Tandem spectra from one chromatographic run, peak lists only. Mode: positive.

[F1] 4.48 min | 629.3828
200.0948:45 255.0986:88 273.1086:40 277.0976:58 283.0714:41 283.1498:41 315.9630:66 322.1600:53 327.1522:52 338.7664:45 339.0057:46 342.2093:51 352.9746:46 373.1705:42 391.1352:58 393.2115:42 401.0471:47 442.0430:53 471.2848:52 479.1953:80 480.2576:40 480.4804:45 488.1410:48 490.7544:43 496.1474:45 499.2911:51 525.6513:55 531.3273:49 549.2423:43 569.5016:54 577.4823:61 583.7852:100 589.9578:49 596.3066:45 608.2919:63 613.3315:54

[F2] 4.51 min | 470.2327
178.0779:6 197.0960:20 198.1096:6 210.0690:7 211.0731:12 213.0911:55 214.0892:11 215.0918:5 225.0907:100 226.0930:26 231.1294:5 231.1394:6 247.1475:5 265.0851:15 282.1833:5 303.1319:6 305.1169:6 312.1159:5 313.1206:6 315.1024:5 317.1149:8 319.1288:21 320.1354:6 329.1249:6 331.1325:67 333.1429:8 342.1146:6 362.9747:7 372.0239:6 379.1281:6 380.9840:5 425.1723:6 450.1815:5 451.1721:6 453.2149:5 467.1805:5

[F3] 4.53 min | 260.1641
170.0957:19 177.1308:28 179.1568:100 180.1539:51 193.0310:51 201.1204:53 202.0824:41 218.1016:48 223.0078:15 228.0779:33 229.0612:33 229.0908:30 244.1131:41 245.0946:23

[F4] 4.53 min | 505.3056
175.0843:30 199.1006:22 209.1026:16 216.1380:18 218.0954:22 225.0779:15 232.1292:15 233.0673:16 233.1080:14 237.0917:98 255.0885:16 264.0930:14 279.0861:15 287.0709:21 291.1024:16 303.1345:18 305.9941:15 309.9717:16 313.2438:15 349.1959:22 364.1071:16 369.1293:16 373.1431:25 388.1009:100 390.1649:16 391.1682:16 405.0938:24 423.3067:20 429.0331:17 441.1910:15 443.0629:21 474.2559:17 475.2928:17 481.2652:18 487.2357:19 503.2822:33

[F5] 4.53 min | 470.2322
165.0660:16 179.0850:17 185.0951:15 193.0909:16 194.0687:14 195.0848:18 210.0578:13 211.0756:48 213.0878:64 216.1275:13 225.0958:64 226.0952:15 229.0798:14 237.0741:20 241.0863:33 244.1261:15 259.0677:18 265.0841:100 266.1130:13 281.1026:24 319.1289:65 321.0643:14 328.1740:15 331.1315:63 332.1269:15 339.1043:17 343.1404:16 348.1344:16 359.1265:14 361.1414:18 365.1707:13 372.2576:13 421.3630:13 434.2687:16 449.1712:45 468.1816:14

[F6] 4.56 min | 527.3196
168.1017:11 170.0209:12 204.1320:12 207.0504:13 213.0920:13 218.1512:34 219.1104:15 221.1549:14 225.0900:20 240.1246:11 246.1337:19 257.1031:12 265.1585:12 270.1610:12 271.1524:12 284.1067:11 291.1516:21 300.1130:13 324.1931:50 331.1389:42 343.1339:17 351.0116:10 359.0491:12 391.1889:13 395.0940:12 420.0962:17 430.2370:100 431.2377:42 432.8257:16 448.0413:17 449.2375:14 465.1671:20 493.3012:12 507.1786:34 507.2182:12 525.1909:14

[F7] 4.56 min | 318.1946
165.0612:14 172.0665:11 179.0825:11 184.0912:10 186.1005:8 195.0709:12 195.1122:20 202.1736:9 204.1349:9 207.0773:12 207.1481:9 210.0724:11 212.1488:13 213.0906:100 224.0736:11 225.0873:36 226.1012:10 226.1405:9 227.1008:13 228.1049:11 237.1047:8 237.2095:8 241.1903:8 242.1061:13 250.1250:11 260.1392:10 269.1401:11 283.1210:9 283.1669:8 298.1787:15 298.2256:9 303.2014:10 312.1982:14 315.1269:13 316.1988:9

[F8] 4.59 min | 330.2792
176.1414:8 178.0825:16 183.0832:15 183.1152:14 184.1287:11 189.0636:5 199.1461:11 210.0694:12 213.0870:22 215.1594:11 215.9760:14 216.1498:8 216.9054:11 229.1228:8 237.0847:16 238.1283:7 239.1782:12 241.1933:18 246.1747:17 247.1144:12 250.1225:100 251.1264:26 257.1877:25 272.9489:16 284.2053:9 287.1510:13 293.2162:7 295.1926:15 303.1228:10 310.1131:15 328.1323:10 328.2245:16 328.2668:14

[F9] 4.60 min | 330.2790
175.0262:3 182.1069:5 183.1122:6 186.0671:5 188.0728:4 191.0798:5 194.1101:6 195.1141:3 211.0688:4 211.1140:4 215.1415:18 216.1430:6 221.0896:4 225.0906:9 227.1018:4 228.0989:4 233.0261:4 233.0869:3 233.1060:5 234.1179:3 237.0934:3 237.1246:4 249.0952:4 250.1239:100 251.1228:12 253.1239:4 257.1903:25 258.1937:3 267.1651:4 268.1825:3 269.1489:3 271.1081:3 296.1114:3 311.1914:4 311.2095:4 313.2093:5

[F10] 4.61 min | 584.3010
206.1541:27 213.0880:11 225.0892:84 226.0943:23 237.0895:54 251.0824:11 255.0999:10 270.1176:14 312.1962:30 313.1177:19 324.1909:28 325.2033:24 328.6617:11 329.1605:10 331.1386:24 340.1879:10 342.2027:15 343.1422:39 344.1324:13 354.2063:100 355.2081:39 357.1958:11 361.1491:18 374.1718:33 388.1925:11 393.2200:11 409.1859:11 430.2360:10 448.2549:10 449.1678:19 487.1991:12 489.1908:12 527.0608:14 566.2880:67 567.2960:28 584.3040:27

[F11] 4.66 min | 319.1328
169.0620:4 169.1016:11 177.0686:8 178.0798:20 179.0856:34 180.0929:7 181.0623:31 182.0703:40 182.1024:7 183.0831:8 189.0725:5 192.0608:4 195.0778:5 196.0856:6 197.0964:100 198.1003:30 207.0874:6 207.1396:4 210.0660:10 212.9259:4 213.0951:17 215.1046:4 216.1416:5 217.1295:4 225.0899:38 226.0898:5 231.1635:4 236.1064:8 237.0904:4 239.1078:4 247.0884:4 247.1680:4 255.1722:4 273.0400:5 300.2387:4 312.1960:4

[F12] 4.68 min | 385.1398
181.0618:3 197.0992:3 225.0928:11 226.0908:3 243.1003:2 268.0216:9 269.0330:3 270.0212:2 278.0044:2 286.0345:100 287.0409:6 288.0265:10 350.0028:2

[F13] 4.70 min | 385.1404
200.1434:3 218.1534:100 219.1577:11 225.0925:3 268.0237:5 286.0349:26 287.0387:5 288.0298:3

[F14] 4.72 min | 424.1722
170.1183:13 194.0083:100 195.0101:6 196.0051:7 216.1210:3 225.0885:5 234.0831:3 237.0581:2 245.1333:2 253.0850:5 256.1252:2 257.1858:32 258.1910:6 270.1472:2 324.1958:2 327.3800:2 331.2878:2 348.1984:3 409.2563:2

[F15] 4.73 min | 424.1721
165.9797:4 170.1183:20 170.1529:4 170.1757:2 171.1180:3 180.0888:3 181.0659:2 193.1361:5 194.0088:100 195.0102:6 195.0297:3 196.0074:6 197.0920:4 204.1385:3 207.0990:3 212.0740:3 213.0877:2 225.0902:5 225.1510:3 227.0385:3 229.1088:3 233.1064:3 237.0872:3 243.1137:3 257.1816:19 258.1392:3 258.1923:4 275.1545:3 299.0840:3 329.1820:2 336.1912:3 376.1293:3 405.2617:3 422.1991:3 422.3158:3 424.1688:3

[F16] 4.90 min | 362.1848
166.9994:16 185.0131:43 193.0757:15 202.1646:13 203.0226:100 207.0881:11 210.0662:14 216.0900:10 221.0331:56 225.0885:13 237.0931:9 241.0863:10 244.1081:10 248.1185:53 251.1295:20 252.2314:11 253.1566:9 253.2352:23 254.2431:20 257.1220:74 258.1203:11 267.0892:34 269.1330:11 277.1397:11 278.1489:10 279.2071:10 285.1010:56 289.1104:13 303.1111:43 318.1838:9 331.0669:10 341.1330:12 351.1442:13 359.2755:11 360.2760:17 360.3664:10

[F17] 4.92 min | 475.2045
165.0728:2 171.0943:2 179.0901:4 197.0940:12 198.0648:3 213.0933:4 225.0898:95 226.0977:13 227.0975:4 244.1119:2 246.1651:3 251.1255:14 252.0479:4 254.0694:4 257.0425:3 260.1201:3 270.0580:100 270.1015:4 271.0581:14 272.0551:4 282.0625:9 283.0559:4 300.0770:3 324.1884:5 325.1908:3 336.1948:2 358.0914:7 358.1632:4 359.1647:3 360.1767:3 376.0999:48 376.1618:3 377.1016:6 378.1037:4 458.3357:3 475.2051:10

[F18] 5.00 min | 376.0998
180.0600:4 181.0663:5 197.0941:4 198.1782:4 202.0815:4 207.0834:8 224.0590:4 225.0931:28 226.0937:5 229.0993:7 230.0990:30 236.0407:4 243.0716:4 243.1034:9 244.1117:99 244.1738:6 245.1150:15 246.0921:3 246.2578:4 256.0462:4 256.0887:4 256.1110:4 267.0859:4 268.1543:6 270.0557:12 278.1808:5 287.0991:4 296.0889:5 342.1413:4 357.2040:4 360.1753:100 360.2688:4 361.1720:6 362.1560:4 373.2951:4 374.2014:5

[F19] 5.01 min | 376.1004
173.0609:8 180.0848:7 181.0713:10 197.9525:9 202.1091:9 215.0856:10 221.1326:7 223.0890:9 230.0939:8 239.1030:7 244.1114:100 248.2272:8 254.1958:8 257.0117:7 261.0015:9 261.0874:9 262.1008:8 265.1167:8 280.1936:8 282.0557:7 283.0409:8 288.1347:9 318.1785:10 320.0615:9 327.2234:7 331.1616:9 334.2414:9 339.1354:8 342.0916:8 343.0485:7 343.2743:7 349.2043:7 355.1308:11 360.1773:62 361.1705:7 374.1932:30

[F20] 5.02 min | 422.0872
181.0617:32 192.0883:11 193.0470:11 194.0699:22 197.0937:15 203.0978:10 207.1930:13 209.0947:39 219.0816:21 226.0953:21 227.1814:11 236.1587:11 237.0909:100 242.1844:12 251.0990:11 253.1043:10 255.1025:13 262.1453:11 272.0146:12 273.1124:12 284.1646:13 289.1185:11 301.1304:11 305.1198:20 319.1372:13 324.0540:12 338.2211:15 354.1325:12 364.2000:11 371.0956:14 381.1614:10 383.1116:10 387.0001:10 389.0803:10 404.0749:17 420.3446:14

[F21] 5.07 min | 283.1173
168.1596:8 177.1273:13 180.0902:6 180.1378:14 181.0766:8 182.1306:8 186.0520:7 191.1365:7 192.1501:7 194.1166:6 195.1362:22 200.0569:11 208.1301:46 209.1267:9 209.1469:7 211.0299:7 217.0948:8 219.0898:9 219.1344:6 221.0491:9 225.1960:100 226.1995:6 236.1982:77 237.2071:17 238.0391:8 239.0782:10 239.1041:5 239.1742:10 240.0663:12 247.0716:6 255.2000:7 264.2003:14 266.0616:6 267.2089:9 268.1695:8 271.9907:6

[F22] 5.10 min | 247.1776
170.0961:9 171.1344:8 173.0374:11 174.0352:14 176.0528:10 178.0813:37 189.0703:7 197.1299:8 200.0562:17 201.0590:12 201.1614:12 202.0698:100 203.0102:16 203.0812:17 204.0980:9 204.1255:9 205.1079:18 209.1284:9 211.1130:7 215.0520:14 215.0875:43 216.0906:46 216.1536:11 217.0938:11 218.0933:11 226.0780:34 228.0985:7 229.1017:17 230.0643:45 231.1185:7 232.1252:14 233.0924:15 233.1162:11 244.0907:12 245.0003:11 247.1772:7

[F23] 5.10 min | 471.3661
181.0999:10 189.1235:13 204.0554:12 211.1431:10 224.0701:10 225.0900:25 225.1983:20 226.0932:10 241.1815:11 245.1164:11 247.1790:100 248.1826:44 253.1564:11 255.0661:10 265.1884:35 267.0996:13 285.1037:14 291.1131:11 298.0334:10 298.9278:10 299.1544:11 351.0973:13 358.1848:15 361.2256:11 372.1456:10 383.2037:13 388.2743:10 389.1096:10 390.0916:10 391.2981:10 392.1805:11 409.1680:21 437.1841:12 451.1958:14 455.3196:13 467.1239:10

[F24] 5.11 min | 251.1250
165.0701:14 167.9990:15 178.1312:10 181.0617:13 183.0808:10 190.0773:15 190.9645:7 194.0714:10 202.0710:23 203.0840:35 204.0681:17 204.0945:8 205.1032:34 206.1037:7 209.0853:10 215.0867:100 216.0844:11 216.1139:12 217.0930:11 222.0441:10 223.1123:10 224.0490:12 224.1601:17 231.0607:23 231.0940:11 232.1083:14 233.0969:39 234.1036:21 235.0633:12 245.0831:11

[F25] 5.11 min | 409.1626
203.0171:11 210.0675:10 215.0916:10 225.0919:16 237.0871:16 238.1083:13 239.0943:14 247.2139:10 253.0446:11 256.1547:10 257.0830:11 257.1702:14 263.1422:11 271.1384:10 280.1580:11 297.1668:11 301.1275:11 303.0621:13 308.2290:12 311.2096:11 311.3177:11 319.1204:19 326.3422:15 327.2090:17 332.0244:10 336.2118:13 339.1434:10 344.1397:15 346.1314:15 355.1171:18 355.1423:11 372.1748:12 389.1085:11 390.2769:10 391.1505:18 409.1594:100

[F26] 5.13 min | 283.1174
166.0735:30 178.0425:31 178.1200:44 180.1360:32 183.0969:36 185.0259:44 187.1162:35 191.0924:33 192.0912:66 193.1314:43 195.0953:42 195.1144:51 196.1045:37 206.1544:56 206.1797:46 207.1137:60 208.1185:50 209.0966:38 211.1347:45 213.1070:41 215.0900:33 227.1295:33 228.1401:51 229.1052:39 235.1518:69 236.1530:100 237.2134:33 247.1949:46 248.0611:37 265.1591:53 265.1953:30 266.1578:30 267.0846:36 269.1764:66 281.1540:57 281.2193:40

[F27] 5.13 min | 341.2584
166.0840:9 175.0732:6 185.0982:6 198.0638:7 198.1776:4 202.0068:6 204.1376:6 207.1188:4 209.0718:7 210.1626:5 226.1074:5 235.0212:4 235.2151:20 236.2184:4 241.1254:21 241.1561:5 242.1229:9 242.1519:13 244.1183:6 247.1321:5 250.1314:6 255.1030:4 255.1613:4 259.1810:5 260.1055:18 260.1628:8 267.0847:7 276.2334:6 293.2019:4 307.0949:4 315.1464:7 327.2119:5 331.1271:7 339.0926:4 339.2479:7 341.2580:100

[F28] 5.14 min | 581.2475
213.0947:10 225.0920:28 236.1584:15 237.0892:18 241.0803:24 254.0681:16 258.1196:11 266.0557:10 282.0587:100 310.1783:14 322.1763:11 324.1906:44 331.1358:47 332.1356:31 333.1550:11 339.1366:11 340.1880:11 343.1559:11 357.1989:13 362.2418:12 376.0408:11 376.0940:26 377.0998:11 378.1006:13 379.1183:11 388.1018:59 389.1001:16 433.1723:11 463.1873:11 465.1514:11 475.2064:37 482.1410:60 535.0164:11 539.0344:11 545.0607:12 581.2433:14

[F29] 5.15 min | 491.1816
167.9924:29 169.0017:5 175.0041:2 178.0755:3 181.0647:3 197.1054:3 200.1436:3 207.0769:2 218.1533:90 219.1573:18 225.0900:100 226.0928:19 237.0914:3 243.1000:3 253.0790:3 254.0077:2 268.0202:3 269.1425:3 270.0330:3 273.0305:2 284.0754:2 286.0338:16 288.0096:2 324.1956:2 325.2018:3 328.8156:3 336.2026:2 352.2122:3 392.0772:57 393.0824:10 394.0770:9 403.1419:2 408.1786:3 443.3214:4 481.1380:2 491.1842:9

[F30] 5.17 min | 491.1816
167.9941:38 168.9996:5 169.9877:5 179.0825:3 183.1960:2 197.0945:2 210.0629:4 218.1536:29 219.1585:6 225.0904:100 226.0951:15 227.1069:4 233.1153:3 239.1064:2 244.1104:3 268.0236:3 286.0363:13 324.1936:8 325.1894:2 392.0785:43 393.0831:12 394.0735:6 408.1613:3

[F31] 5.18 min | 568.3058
177.0738:8 178.0756:6 197.0964:16 198.1015:9 207.0788:7 213.0906:15 225.0918:71 226.0924:6 237.0922:8 257.1194:9 312.1971:12 313.1236:9 324.1932:80 325.1967:23 331.1343:23 331.2664:6 332.1377:11 336.1944:7 337.1281:6 338.2067:10 343.1271:12 344.1371:9 356.2116:5 357.2153:6 419.1693:26 420.1810:10 437.1736:100 438.1726:24 439.1732:6 449.1710:6 509.1201:7 536.2771:19 537.2854:14 538.7971:5 566.2834:10 568.3036:6

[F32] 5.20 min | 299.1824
174.1421:12 179.9884:12 180.0919:27 181.1060:18 182.1064:10 187.1388:14 193.1022:13 195.1228:17 197.1345:11 198.1648:18 200.1165:19 201.0950:12 202.0867:12 207.0885:17 213.1576:11 216.1110:17 218.0706:16 225.0999:25 225.1984:10 226.8717:11 228.1382:11 239.1617:17 245.0989:18 252.0461:24 256.0245:11 265.1270:25 265.1637:11 266.1604:15 273.2005:15 281.0710:18 281.1885:100 282.1915:14 283.1136:10 284.2307:13 297.2577:12 299.1850:75

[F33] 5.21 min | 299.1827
185.0918:8 186.0642:8 188.1597:8 193.0462:9 197.1414:7 203.1442:19 211.1265:7 211.1478:9 213.0196:7 214.1031:9 214.9127:12 215.1488:10 217.1023:10 217.1296:10 218.0637:10 220.0916:7 220.1732:9 222.1053:13 223.1416:13 226.1275:10 235.1454:9 245.0793:10 249.9944:7 251.0320:14 252.0556:7 253.1971:16 254.1650:10 255.2173:12 257.2245:14 265.0360:7 270.2254:9 281.1895:100 282.1040:9 282.1901:18 282.3189:6 299.1801:50

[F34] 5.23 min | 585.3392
202.1083:30 206.1486:4 213.0896:4 216.1263:11 218.0983:3 218.1557:10 225.0916:5 228.1192:5 243.0971:4 270.1499:4 271.1135:5 284.1814:4 324.2171:52 325.2174:6 332.1314:3 336.1923:5 343.1322:5 343.2028:4 354.2101:4 359.2222:4 371.2191:100 372.2186:21 389.8808:3 397.2300:12 430.2351:5 442.2266:3 450.1752:3 477.1664:4 487.2130:3 501.1829:3 538.3371:6 564.2722:3 567.2175:4 568.2131:10 578.3262:4 585.3326:11

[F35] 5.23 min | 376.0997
197.0982:9 199.1083:8 199.1514:5 200.0600:6 207.1020:6 211.0785:7 213.0905:8 215.0831:5 226.0743:5 226.0939:5 230.1103:8 231.1175:13 232.1128:6 233.1027:7 235.1176:6 237.1279:6 241.0954:5 243.1008:15 244.1117:100 245.1208:5 254.1929:6 261.1194:8 262.0829:5 268.2028:5 276.0439:7 309.2210:5 319.1794:6 331.1937:5 343.1255:7 352.2290:5 357.0645:7 358.1593:6 360.1726:21 361.1751:9 373.2908:6 374.1584:6

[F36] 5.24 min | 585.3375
202.1074:40 215.1219:5 216.1236:100 217.1239:14 217.1733:5 218.1543:13 225.0899:8 237.0913:4 242.1389:7 245.0153:4 300.0434:4 300.2255:5 315.0931:4 324.2166:29 325.2234:7 326.2069:6 331.1274:6 331.1809:5 343.1270:4 345.1401:5 348.1018:4 359.2169:8 371.2146:53 372.2183:21 377.1145:7 388.1069:12 389.0995:6 397.2343:9 399.2334:4 409.1789:4 416.2346:6 465.1720:4 487.2109:4 567.2245:7 568.2190:6 585.3289:15

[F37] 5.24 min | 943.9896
189.1626:17 201.1670:8 203.1820:12 205.1601:10 205.1938:23 217.1947:19 233.1865:8 261.2237:13 271.2045:9 271.2753:9 305.0825:12 335.1826:8 343.9100:8 351.1489:8 366.3179:10 367.3471:8 381.3222:10 383.3200:10 383.3456:11 405.3525:12 406.3511:9 423.3611:87 424.3634:59 425.3737:15 441.0824:9 441.3732:100 452.1717:9 488.0342:8 498.9997:12 586.0837:11 597.0436:9 599.4009:15 648.7451:9 670.2064:10 870.4089:8 943.9876:31

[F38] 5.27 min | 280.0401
167.9885:4 174.0978:5 191.0892:5 191.1218:4 197.0638:3 199.0959:5 200.1073:4 202.0742:6 203.0873:31 205.0999:3 210.1184:6 212.0265:6 215.0849:4 219.0797:10 219.1225:4 223.0413:4 223.1094:3 224.1038:5 225.1490:3 226.1231:7 227.9922:4 229.0985:18 234.0361:4 234.1625:4 235.1252:4 237.0639:5 237.1011:4 246.8919:5 247.0782:16 247.1139:4 252.0470:5 252.1542:5 262.1789:5 265.1823:4 278.1874:11 280.0423:100

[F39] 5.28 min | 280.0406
180.0864:3 184.1124:3 194.0977:4 203.0847:10 205.0973:3 208.0870:3 212.1171:3 215.0852:14 216.0875:3 217.0939:3 218.0733:3 220.1370:4 223.0406:5 224.0558:10 224.1602:3 225.0584:3 226.0594:3 226.1261:3 233.2036:3 234.0934:5 236.0405:3 237.1570:3 239.1578:3 243.0845:9 243.1116:7 244.0879:7 247.0699:11 250.1275:4 251.0460:5 252.0445:7 253.0431:5 254.0533:4 254.1916:3 260.0887:3 261.0893:14 280.0431:100

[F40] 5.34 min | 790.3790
226.0671:5 267.1227:45 268.1259:6 281.1019:4 286.0960:16 346.1244:10 369.1703:3 387.1797:100 388.1825:22 389.1836:3 404.2048:3 409.1619:39

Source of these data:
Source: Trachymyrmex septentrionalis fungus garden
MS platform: maXis
Study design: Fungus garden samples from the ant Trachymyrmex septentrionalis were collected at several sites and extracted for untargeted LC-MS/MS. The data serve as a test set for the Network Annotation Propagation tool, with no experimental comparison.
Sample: extract: dichloromethane/methanol; method: C18 reversed phase, ESI, maXis Q-TOF; material: fungus garden
Title: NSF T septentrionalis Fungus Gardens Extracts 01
